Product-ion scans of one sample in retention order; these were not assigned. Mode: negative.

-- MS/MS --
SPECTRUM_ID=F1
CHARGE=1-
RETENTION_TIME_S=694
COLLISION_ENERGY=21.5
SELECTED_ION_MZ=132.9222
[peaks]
100.932 [6]
115.919 [100]
132.922 [22]

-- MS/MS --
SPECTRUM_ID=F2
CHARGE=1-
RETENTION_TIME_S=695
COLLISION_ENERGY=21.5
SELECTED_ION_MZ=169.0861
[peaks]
78.090 [8]
90.874 [10]
96.050 [9]
125.096 [100]
169.086 [27]

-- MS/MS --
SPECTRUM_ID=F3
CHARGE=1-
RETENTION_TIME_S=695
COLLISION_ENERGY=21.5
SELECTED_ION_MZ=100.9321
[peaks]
53.013 [3]
67.884 [3]
88.988 [3]
100.932 [100]

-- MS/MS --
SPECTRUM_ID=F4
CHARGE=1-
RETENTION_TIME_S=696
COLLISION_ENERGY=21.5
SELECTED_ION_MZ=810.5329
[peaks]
68.994 [10]
112.984 [100]
279.233 [44]
810.530 [26]

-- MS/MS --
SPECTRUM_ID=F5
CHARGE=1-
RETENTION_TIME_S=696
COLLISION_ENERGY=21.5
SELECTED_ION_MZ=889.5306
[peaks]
68.994 [13]
112.984 [100]

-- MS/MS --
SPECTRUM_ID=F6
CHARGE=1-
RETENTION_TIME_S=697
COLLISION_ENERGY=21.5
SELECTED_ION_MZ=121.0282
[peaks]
55.296 [4]
71.161 [24]
71.165 [4]
71.793 [4]
73.861 [5]
76.603 [5]
101.753 [5]
121.028 [100]

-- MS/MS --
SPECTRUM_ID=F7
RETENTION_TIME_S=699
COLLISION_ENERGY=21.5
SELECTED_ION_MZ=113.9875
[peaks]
68.994 [100]
69.998 [64]
97.930 [9]
99.897 [6]
101.898 [5]
113.987 [16]

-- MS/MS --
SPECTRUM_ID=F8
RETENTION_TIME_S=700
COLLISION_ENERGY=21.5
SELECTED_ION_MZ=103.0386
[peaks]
57.033 [100]
71.097 [58]
71.101 [30]
80.031 [14]
103.039 [38]

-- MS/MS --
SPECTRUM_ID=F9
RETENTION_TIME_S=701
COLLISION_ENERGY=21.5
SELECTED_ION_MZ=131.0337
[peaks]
70.945 [49]
85.064 [100]
87.044 [85]
94.973 [52]
113.925 [67]

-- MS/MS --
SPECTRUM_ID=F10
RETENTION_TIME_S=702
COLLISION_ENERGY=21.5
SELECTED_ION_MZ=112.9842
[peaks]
68.994 [100]
112.984 [11]

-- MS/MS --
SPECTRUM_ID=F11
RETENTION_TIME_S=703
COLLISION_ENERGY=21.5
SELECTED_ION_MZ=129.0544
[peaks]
85.028 [59]
97.268 [100]

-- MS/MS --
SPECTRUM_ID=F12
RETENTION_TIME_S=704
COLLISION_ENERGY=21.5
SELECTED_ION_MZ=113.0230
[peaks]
68.994 [100]

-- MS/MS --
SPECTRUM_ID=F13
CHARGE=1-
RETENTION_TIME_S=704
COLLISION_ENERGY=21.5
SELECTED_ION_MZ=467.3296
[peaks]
51.926 [4]
291.782 [4]
423.339 [17]
467.330 [100]

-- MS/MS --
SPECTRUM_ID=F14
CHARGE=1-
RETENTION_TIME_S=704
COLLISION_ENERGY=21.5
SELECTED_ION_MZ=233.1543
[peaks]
56.990 [2]
101.865 [2]
106.865 [2]
125.943 [1]
151.179 [1]
188.941 [2]
233.154 [100]

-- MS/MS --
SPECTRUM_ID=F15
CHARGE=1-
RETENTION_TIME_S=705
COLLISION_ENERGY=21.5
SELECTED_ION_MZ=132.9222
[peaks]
100.932 [6]
115.919 [100]
116.919 [4]
132.922 [21]

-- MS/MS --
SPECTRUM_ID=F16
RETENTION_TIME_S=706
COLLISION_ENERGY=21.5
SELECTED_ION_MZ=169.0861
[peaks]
64.953 [9]
110.038 [10]
125.096 [100]
169.086 [31]

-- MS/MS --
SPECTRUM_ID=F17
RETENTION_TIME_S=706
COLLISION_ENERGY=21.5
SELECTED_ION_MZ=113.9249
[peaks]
68.994 [100]
69.998 [98]
97.930 [9]
113.925 [65]

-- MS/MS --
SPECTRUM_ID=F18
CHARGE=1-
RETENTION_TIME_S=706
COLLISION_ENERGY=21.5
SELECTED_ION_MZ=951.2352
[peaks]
84.939 [4]
91.021 [69]
94.924 [4]
148.918 [4]
160.002 [5]
164.144 [4]
165.040 [100]
193.925 [4]
223.028 [42]
230.988 [4]
239.059 [34]
245.778 [5]
297.046 [16]
313.079 [10]
334.076 [4]
334.360 [4]
522.408 [5]
707.893 [5]

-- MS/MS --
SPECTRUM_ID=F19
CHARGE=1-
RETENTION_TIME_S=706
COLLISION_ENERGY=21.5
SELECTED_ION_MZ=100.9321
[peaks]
99.924 [35]
100.903 [4]
100.924 [27]
100.932 [100]

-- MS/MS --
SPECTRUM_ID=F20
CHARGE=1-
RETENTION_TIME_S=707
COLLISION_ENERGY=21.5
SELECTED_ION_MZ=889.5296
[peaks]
68.994 [14]
112.984 [100]

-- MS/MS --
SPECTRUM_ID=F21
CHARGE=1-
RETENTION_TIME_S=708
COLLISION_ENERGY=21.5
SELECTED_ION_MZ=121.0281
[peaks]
50.410 [4]
71.159 [19]
110.819 [4]
117.654 [5]
121.028 [100]

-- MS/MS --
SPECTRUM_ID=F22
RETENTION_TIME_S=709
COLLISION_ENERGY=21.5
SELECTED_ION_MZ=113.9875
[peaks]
59.048 [5]
68.994 [100]
69.998 [87]
97.930 [8]
113.988 [20]

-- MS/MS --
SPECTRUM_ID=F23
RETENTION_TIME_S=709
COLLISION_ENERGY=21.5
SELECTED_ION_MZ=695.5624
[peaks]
78.958 [18]
152.995 [29]
205.159 [15]
279.233 [87]
415.226 [100]
433.236 [35]
695.566 [29]

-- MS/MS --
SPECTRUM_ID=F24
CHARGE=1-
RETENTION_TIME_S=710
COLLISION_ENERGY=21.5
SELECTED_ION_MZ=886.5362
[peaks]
71.102 [8]
100.932 [17]
115.919 [42]
158.974 [100]

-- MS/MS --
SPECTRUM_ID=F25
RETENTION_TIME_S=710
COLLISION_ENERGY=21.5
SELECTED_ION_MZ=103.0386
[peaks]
57.033 [28]
59.049 [5]
68.979 [18]
68.983 [100]
90.080 [4]
103.039 [9]

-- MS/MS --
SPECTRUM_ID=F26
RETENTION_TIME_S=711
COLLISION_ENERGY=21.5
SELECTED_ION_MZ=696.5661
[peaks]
71.012 [5]
78.957 [27]
89.023 [7]
96.968 [6]
101.023 [6]
152.995 [51]
153.998 [4]
205.159 [33]
206.163 [16]
219.037 [7]
277.216 [6]
279.233 [98]
280.237 [87]
415.225 [81]
416.229 [100]
433.236 [34]
434.240 [40]
534.490 [12]
696.566 [92]

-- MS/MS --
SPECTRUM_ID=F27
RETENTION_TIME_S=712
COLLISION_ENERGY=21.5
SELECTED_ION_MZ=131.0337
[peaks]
85.065 [33]
87.044 [100]
99.924 [54]
113.925 [85]
131.034 [43]

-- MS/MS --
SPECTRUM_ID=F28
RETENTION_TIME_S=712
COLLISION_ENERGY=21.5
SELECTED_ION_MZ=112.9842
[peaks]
68.994 [100]
112.984 [10]

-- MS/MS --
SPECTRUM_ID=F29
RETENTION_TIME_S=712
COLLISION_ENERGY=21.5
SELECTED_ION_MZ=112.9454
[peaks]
68.994 [100]

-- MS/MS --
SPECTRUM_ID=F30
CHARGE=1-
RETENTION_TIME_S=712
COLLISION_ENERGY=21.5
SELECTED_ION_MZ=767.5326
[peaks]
96.124 [2]
142.998 [3]
255.233 [12]
277.217 [30]
278.221 [18]
279.233 [43]
279.261 [4]
280.236 [21]
281.248 [30]
282.252 [20]
342.405 [3]
415.672 [2]
505.313 [4]
511.293 [9]
751.093 [3]
767.537 [100]

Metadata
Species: Solanum lycopersicum
Acquired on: Thermo Q Exactive Plus Orbitrap
Extract: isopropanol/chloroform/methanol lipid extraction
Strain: Moneymaker
Method: C30 reversed phase, negative mode
Material: roots
Treatment: hypoxia (48 h waterlogging)
Sample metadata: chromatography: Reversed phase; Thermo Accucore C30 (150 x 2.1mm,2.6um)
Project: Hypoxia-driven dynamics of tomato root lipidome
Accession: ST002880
